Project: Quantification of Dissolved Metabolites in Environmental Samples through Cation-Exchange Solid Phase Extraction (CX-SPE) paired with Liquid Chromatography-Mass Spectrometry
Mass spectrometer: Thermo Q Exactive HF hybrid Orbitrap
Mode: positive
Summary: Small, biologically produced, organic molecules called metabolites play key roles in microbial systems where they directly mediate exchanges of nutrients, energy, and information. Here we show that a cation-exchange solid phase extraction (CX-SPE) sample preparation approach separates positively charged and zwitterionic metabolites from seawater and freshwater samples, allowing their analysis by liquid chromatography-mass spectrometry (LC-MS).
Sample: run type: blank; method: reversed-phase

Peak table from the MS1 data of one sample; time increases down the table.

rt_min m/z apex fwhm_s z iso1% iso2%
6.88 144.037 2.2e5 217 - - -
6.88 135.097 1.8e5 3 - - -
6.88 299.161 9.2e4 3 - - -
6.88 342.207 5.9e4 12 - - -
6.88 368.150 4.9e4 15 - - -
6.89 134.090 3.8e5 2 - - -
6.89 133.084 2.1e5 3 - - -
6.89 301.179 1.5e5 3 - - -
6.89 302.186 1.0e5 3 - - -
6.89 233.115 8.1e4 3 - - -
6.89 256.191 7.3e4 3 - - -
6.89 312.196 7.0e4 17 - - -
6.89 347.243 6.2e4 3 - - -
6.89 165.091 2.6e5 3 - - -
6.89 211.596 9.3e4 3 - - -
6.89 230.096 9.1e4 3 - - -
6.89 209.582 6.4e4 2 - - -
6.90 137.096 9.7e4 3 - - -
6.90 297.151 6.6e4 3 - - -
6.90 305.174 5.3e4 2 - - -
6.90 149.079 5.0e4 2 - - -
6.90 250.609 7.8e4 3 - - -
6.90 150.085 5.0e4 4 - - -
6.91 190.058 1.0e5 5 - - -
6.91 182.033 7.2e4 30 - - -
6.91 349.936 5.2e4 157 - - -
6.91 94.546 1.1e5 41 - - -
6.91 103.532 6.6e4 20 - - -
6.92 194.118 1.8e5 246 - - -
6.93 111.021 3.9e5 3 - - -
6.93 163.075 2.8e5 4 - - -
6.94 181.122 2.7e5 4 1 12 -
6.94 239.128 1.2e5 4 - - -
6.94 261.110 2.4e5 3 1 20 -
6.95 202.217 1.4e5 3 - - -
6.96 199.181 1.2e5 5 - - -
6.96 185.154 1.2e5 4 - - -
6.97 104.009 1.4e5 25 - - -
6.97 222.552 7.4e4 4 - - -
6.97 175.076 5.1e4 9 - - -
6.97 286.202 4.9e4 3 - - -
6.98 246.170 9.0e4 3 - - -
6.98 246.243 9.0e4 8 - - -
6.98 163.003 5.1e4 3 - - -
6.99 169.009 8.6e4 130 - - -
6.99 266.248 4.9e4 11 - - -
7.00 211.097 4.9e4 3 - - -
7.01 163.003 5.0e4 1 - - -
7.02 183.989 8.9e4 11 - - -
7.02 387.088 7.4e4 8 - - -
7.02 439.087 8.6e4 11 - - -
7.03 235.131 1.1e5 3 - - -
7.03 143.107 6.3e4 4 - - -
7.03 177.128 6.0e4 4 - - -
7.03 230.175 1.7e5 3 - - -
7.03 180.951 5.0e4 6 - - -
7.04 438.083 3.6e5 11 - - -
7.04 195.138 3.3e5 3 1 15 -
7.04 258.207 3.2e5 3 1 19 -
7.04 163.003 5.0e4 4 - - -
7.04 380.186 4.9e4 9 - - -
7.04 156.991 1.6e5 25 - - -
7.05 155.107 8.5e4 5 - - -
7.05 183.989 7.8e4 5 - - -
7.06 261.110 3.7e5 3 1 12 -
7.06 239.128 2.7e5 3 1 13 -
7.06 163.075 2.6e5 4 - - -
7.06 248.994 4.8e4 20 - - -
7.06 284.186 1.7e5 3 - - -
7.07 230.212 1.9e5 3 1 18 -
7.07 297.151 6.2e4 2 - - -
7.07 149.133 5.8e4 2 - - -
7.08 207.136 2.1e5 3 - - -
7.08 202.180 1.8e5 3 - - -
7.08 109.102 1.1e5 4 - - -
7.08 230.096 1.0e5 3 2 31 -
7.08 280.146 6.8e4 2 - - -
7.08 153.081 6.7e4 3 - - -
7.08 157.122 5.3e4 3 - - -
7.08 209.582 5.4e4 2 - - -
7.09 233.111 2.3e5 28 - - -
7.10 242.175 5.4e4 3 - - -
7.10 284.962 5.3e4 3 - - -
7.11 124.041 1.3e5 12 - - -
7.11 299.092 9.6e4 11 - - -
7.12 361.144 9.0e4 5 - - -
7.12 145.170 6.7e4 13 - - -
7.12 414.191 4.9e4 7 - - -
7.13 229.144 5.4e4 3 - - -
7.13 102.092 1.8e5 6 - - -
7.14 320.066 1.3e5 4 - - -
7.14 186.019 5.2e4 147 - - -
7.14 209.546 5.7e4 2 - - -
7.15 159.081 3.0e5 3 - - -
7.15 279.040 2.0e5 3 - - -
7.15 298.084 1.8e5 3 1 17 -
7.15 143.060 8.9e4 17 - - -
7.15 284.128 5.8e4 22 - - -
7.16 183.989 7.0e4 5 - - -
7.17 116.977 1.5e5 35 - - -
7.17 284.175 1.3e5 3 - - -
7.17 181.014 5.0e4 5 - - -
7.19 260.114 9.4e4 77 - - -
7.19 241.086 5.6e4 7 - - -
7.20 103.034 4.8e4 7 - - -
7.20 222.549 8.9e4 15 - - -
7.20 338.218 6.7e4 3 - - -
7.20 163.003 4.7e4 4 - - -
7.21 336.160 1.8e5 9 1 30 -
7.22 256.046 1.8e5 25 - - -
7.22 102.128 5.2e4 28 - - -
7.22 111.021 3.9e5 4 - - -
7.22 181.041 4.8e4 5 - - -
7.23 102.092 1.8e5 5 - - -
7.23 364.191 1.8e5 8 1 26 -
7.23 230.175 1.1e5 3 - - -
7.23 160.094 6.5e4 5 - - -
7.23 212.165 1.2e5 4 - - -
7.24 124.041 1.5e5 14 - - -
7.24 220.079 1.1e5 36 - - -
7.24 201.560 5.9e4 5 - - -
7.25 177.091 2.7e5 4 - - -
7.25 111.021 3.9e5 2 - - -
7.26 183.138 6.9e4 3 - - -
7.26 364.155 5.7e4 11 - - -
7.27 229.086 1.4e5 34 - - -
7.28 104.009 1.3e5 8 - - -
7.29 370.202 5.5e4 16 - - -
7.30 187.076 5.7e4 3 - - -
7.30 98.995 1.3e5 458 - - -
7.30 163.003 5.4e4 4 - - -
7.30 101.980 5.2e4 5 - - -
7.31 102.092 2.0e5 6 - - -
7.31 209.077 1.0e5 3 - - -
7.31 130.522 4.8e4 33 - - -
7.32 312.196 1.4e5 11 1 20 -
7.32 320.165 1.3e5 12 - - -
7.33 223.064 2.6e5 4 - - -
7.33 167.549 1.6e5 28 - - -
7.33 181.041 1.0e5 4 - - -
7.34 139.112 1.0e5 4 - - -
7.35 199.566 9.0e4 41 - - -
7.35 157.123 8.8e4 5 - - -
7.35 228.102 5.6e4 12 - - -
7.37 156.984 2.8e5 698 - - -
7.39 218.154 1.8e5 3 1 23 -
7.39 216.196 8.2e4 5 - - -
7.39 211.133 5.0e4 3 - - -
7.40 102.041 7.8e4 3 - - -
7.40 183.989 7.1e4 2 - - -
7.41 183.138 7.2e4 4 - - -
7.41 268.181 7.3e4 4 - - -
7.41 232.133 6.0e4 4 - - -
7.41 123.117 4.9e4 4 - - -
7.42 102.092 1.9e5 3 - - -
7.43 183.988 6.4e4 1 - - -
7.43 187.181 4.8e4 3 - - -
7.44 143.060 8.3e4 9 - - -
7.44 189.065 5.1e4 5 - - -
7.44 350.175 1.5e5 7 1 30 -
7.45 183.988 5.3e4 1 - - -
7.46 422.197 8.7e4 5 - - -
7.46 156.991 1.4e5 1 - - -
7.48 223.097 7.7e4 3 - - -
7.49 222.548 7.5e4 8 - - -
7.49 134.552 4.8e4 4 - - -
7.50 306.149 5.0e4 10 - - -
7.50 378.170 6.1e4 7 - - -
7.51 161.096 5.6e4 9 - - -
7.52 156.991 1.3e5 4 - - -
7.53 102.092 1.8e5 8 - - -
7.53 286.157 2.7e5 3 1 30 -
7.53 334.180 8.0e4 6 - - -
7.54 331.133 3.9e5 5 1 26 -
7.54 384.181 1.4e5 5 - - -
7.54 235.076 6.1e4 8 - - -
7.55 372.160 6.6e4 5 - - -
7.56 177.091 9.0e4 4 - - -
7.56 228.196 5.1e4 18 - - -
7.56 104.009 1.3e5 52 - - -
7.56 213.149 4.8e4 5 - - -
7.57 181.048 1.0e5 38 - - -
7.57 183.989 6.8e4 5 - - -
7.58 125.045 4.8e4 5 - - -
7.58 288.181 5.4e4 3 - - -
7.59 113.060 1.4e5 3 - - -
7.59 265.105 1.0e5 3 - - -
7.59 163.003 5.2e4 2 - - -
7.59 156.991 1.4e5 5 - - -
7.61 364.191 1.2e5 6 1 28 -
7.62 188.564 3.6e5 4 2 12 -
7.62 181.973 5.3e4 4 - - -
7.62 228.015 6.1e4 3 - - -
7.62 370.202 5.7e4 4 - - -
7.62 408.181 5.0e4 11 - - -
7.63 488.099 5.8e4 2 - - -
7.63 247.246 7.5e4 21 - - -
7.65 198.185 1.7e5 4 - - -
7.66 111.537 7.9e4 15 - - -
7.66 222.545 7.9e4 4 - - -
7.66 201.149 5.1e4 2 - - -
7.67 177.091 9.6e4 4 - - -
7.68 103.532 5.8e4 5 - - -
7.68 183.140 5.7e4 25 - - -
7.70 102.042 6.0e4 3 - - -
7.71 111.021 3.7e5 3 - - -
7.71 214.180 1.5e5 16 - - -
7.71 254.078 6.4e4 3 - - -
7.71 259.148 2.7e5 4 - - -
7.71 262.050 2.0e5 4 - - -
7.71 102.092 2.0e5 18 - - -
7.71 302.064 1.2e5 3 - - -
7.71 237.001 1.0e5 4 - - -
7.71 265.983 1.0e5 61 - - -
7.71 421.993 5.8e4 4 - - -
7.71 333.062 5.7e4 5 - - -
7.71 262.582 5.5e4 2 - - -
7.71 232.528 5.2e4 4 - - -
7.72 380.096 3.1e5 3 1 16 -
7.72 190.058 3.0e5 3 2 18 -
7.72 320.075 2.8e5 3 - - -
7.72 370.067 2.8e5 4 1 17 42
7.72 231.116 2.5e5 3 1 10 -
7.72 275.088 2.2e5 3 - - -
7.72 266.101 2.1e5 3 2 33 -
7.72 339.605 1.8e5 2 2 42 -
7.72 236.072 1.5e5 4 - - -
7.72 188.561 1.5e5 3 - - -
7.72 209.573 1.4e5 4 - - -
7.72 282.076 1.3e5 3 2 31 -
7.72 487.152 1.3e5 2 - - -
7.72 329.040 9.0e4 4 - - -
7.72 446.146 8.8e4 2 - - -
7.72 297.085 8.6e4 3 - - -
7.72 276.086 8.4e4 2 - - -
7.72 142.004 7.8e4 10 - - -
7.72 210.572 7.4e4 3 - - -
7.72 404.027 7.1e4 3 - - -
7.72 200.586 6.8e4 3 - - -
7.72 322.070 6.7e4 3 - - -
7.72 197.067 6.3e4 5 - - -
7.72 511.125 6.1e4 3 - - -
7.72 277.098 6.0e4 4 - - -
7.72 361.116 5.6e4 3 - - -
7.72 354.033 5.1e4 3 - - -
7.72 181.015 5.0e4 16 - - -
7.72 197.048 4.8e4 3 - - -
7.72 360.118 3.5e5 2 2 38 -
7.72 325.080 3.2e5 3 1 16 -
7.72 253.577 2.8e5 3 - - -
7.72 319.087 2.3e5 3 1 19 -
7.72 348.070 2.2e5 3 - - -
7.72 160.031 2.1e5 4 - - -
7.72 216.097 1.9e5 13 - - -
7.72 294.000 1.6e5 4 - - -
7.72 181.072 1.4e5 3 - - -
7.72 298.042 1.1e5 3 - - -
7.72 160.023 9.1e4 7 - - -
7.72 222.544 8.7e4 10 - - -
7.72 542.123 8.0e4 2 - - -
7.72 355.613 7.7e4 1 - - -
7.72 199.054 7.5e4 5 - - -
7.72 180.544 6.7e4 5 - - -
7.72 255.011 6.6e4 4 - - -
7.72 213.925 5.7e4 4 - - -
7.72 209.074 5.4e4 3 - - -
7.72 390.038 5.3e4 3 - - -
7.72 489.148 5.2e4 2 - - -
7.72 168.546 4.8e4 3 - - -
7.73 222.543 9.9e4 7 - - -
7.73 228.062 8.1e4 3 - - -
7.73 195.050 7.5e4 3 - - -
7.73 253.041 7.1e4 4 - - -
7.73 200.045 6.9e4 3 - - -
7.73 455.198 6.5e4 4 - - -
7.73 175.535 5.0e4 3 - - -
7.73 182.027 4.8e4 32 - - -
7.73 189.065 1.6e5 3 - - -
7.73 180.575 1.1e5 3 - - -
7.73 283.006 7.8e4 4 - - -
7.73 214.907 4.8e4 4 - - -
7.74 216.094 1.4e5 7 - - -
7.74 197.565 5.8e4 3 - - -
7.74 209.578 5.6e4 5 - - -
7.74 136.062 1.4e5 864 - - -
7.74 334.180 5.8e4 10 - - -
7.75 269.201 9.3e4 3 - - -
7.75 295.227 8.3e4 5 - - -
7.76 348.275 1.0e5 5 - - -
7.76 350.175 8.6e4 9 - - -
7.76 205.614 5.6e4 5 - - -
7.76 156.991 1.5e5 4 - - -
7.76 116.977 1.3e5 24 - - -
7.77 94.547 8.4e4 1 - - -
7.77 110.519 8.5e4 2 - - -
7.77 195.138 5.7e4 13 - - -
7.79 315.149 1.1e5 11 - - -
7.80 113.060 1.5e5 3 - - -
7.81 304.176 3.0e5 3 1 14 -
7.81 309.131 2.5e5 3 1 14 -
7.81 287.149 5.9e4 3 - - -
7.81 332.207 1.0e5 3 - - -
7.81 320.165 5.6e4 9 - - -
7.82 183.989 5.2e4 2 - - -
7.82 171.138 9.0e4 4 - - -
7.83 478.151 6.6e4 5 - - -
7.83 406.148 5.5e4 5 - - -
7.83 153.128 7.3e4 4 - - -
7.84 124.041 1.4e5 10 - - -
7.84 167.107 1.1e5 6 - - -
7.84 278.011 1.0e5 12 - - -
7.84 253.180 6.3e4 6 - - -
7.84 183.989 5.7e4 3 - - -
7.85 101.985 1.6e5 388 - - -
7.85 209.077 1.1e5 11 - - -
7.85 225.091 1.2e5 4 1 23 -
7.87 195.994 1.0e5 166 - - -
7.88 268.064 1.2e5 27 - - -
7.88 265.104 1.7e5 3 - - -
7.88 262.238 8.1e4 12 - - -
7.88 244.227 5.0e4 17 - - -
7.89 183.989 6.6e4 22 - - -
7.90 364.191 1.0e5 6 - - -
7.90 272.186 8.1e4 4 - - -
7.90 111.021 3.9e5 4 - - -
7.91 255.159 2.4e5 4 - - -
7.92 102.092 1.8e5 5 - - -
7.93 156.991 1.4e5 15 - - -
7.93 183.140 5.7e4 7 - - -
7.95 289.249 9.9e4 4 - - -
7.95 126.542 5.0e4 17 - - -
7.96 266.173 7.2e4 4 - - -
7.96 198.185 6.8e4 7 - - -
7.96 111.021 3.4e5 3 - - -
7.96 195.102 4.8e4 25 - - -
7.97 292.223 6.0e4 5 - - -
7.97 167.999 1.2e5 348 - - -
7.97 384.181 6.7e4 5 - - -
7.98 124.041 1.3e5 8 - - -
7.98 331.133 1.1e5 6 1 25 -
7.98 247.166 8.6e4 4 - - -
7.98 306.026 8.4e4 6 - - -
7.98 167.549 1.3e5 8 - - -
7.98 225.112 9.9e4 3 - - -
7.98 269.147 9.2e4 5 - - -
7.99 219.175 2.7e5 3 1 16 -
7.99 250.217 5.1e4 2 - - -
7.99 124.043 9.9e4 2 - - -
8.00 245.079 1.9e5 5 - - -
8.00 102.092 1.7e5 2 - - -
8.00 157.029 1.3e5 402 - - -
8.00 232.191 8.7e4 9 - - -
8.00 422.052 5.7e4 6 - - -
8.01 268.155 1.2e5 6 - - -
8.01 179.107 1.1e5 4 - - -
8.01 121.029 5.2e4 6 - - -
8.01 190.050 1.6e5 5 - - -
8.02 192.565 1.1e5 4 - - -
8.02 220.070 6.6e4 3 - - -
8.02 152.036 9.2e4 452 - - -
8.03 421.049 1.6e5 9 - - -
8.03 209.077 1.3e5 9 - - -
8.03 423.045 7.4e4 9 - - -
8.03 319.133 6.8e4 5 - - -
8.05 111.021 3.9e5 4 - - -
8.05 169.017 5.5e4 161 - - -
8.06 156.991 1.3e5 6 - - -
8.06 190.541 1.2e5 4 - - -
8.07 252.244 1.7e5 10 - - -
8.07 191.107 5.2e4 5 - - -
8.08 478.151 9.3e4 4 - - -
8.09 111.021 3.8e5 3 - - -
8.09 102.092 2.0e5 6 - - -
8.09 148.034 1.3e5 325 - - -
8.09 225.091 1.0e5 12 - - -
8.09 331.191 6.8e4 5 - - -
8.10 181.090 1.4e5 35 - - -
8.10 159.149 1.6e5 4 - - -
8.10 284.128 9.2e4 11 - - -
8.10 267.102 5.6e4 4 - - -
8.10 321.112 5.2e4 3 - - -
8.10 301.108 4.7e4 21 - - -
8.11 152.995 1.8e5 561 - - -
8.11 124.041 1.3e5 7 - - -
8.11 111.021 3.5e5 2 - - -
8.11 199.170 1.6e5 3 - - -
8.11 167.549 1.6e5 19 - - -
8.12 413.100 5.6e4 19 - - -
8.12 230.118 5.2e4 4 - - -
8.13 336.160 5.9e4 5 - - -
8.13 403.083 5.5e4 6 - - -
8.14 116.977 1.3e5 62 - - -
8.16 229.144 6.9e4 4 - - -
8.16 315.149 9.8e4 7 - - -
8.16 101.980 5.3e4 4 - - -
8.17 285.138 1.8e5 41 - - -
8.18 222.538 8.8e4 4 - - -
8.18 201.241 5.7e4 4 - - -
8.19 172.032 8.0e4 56 - - -
8.19 304.691 5.5e4 15 - - -
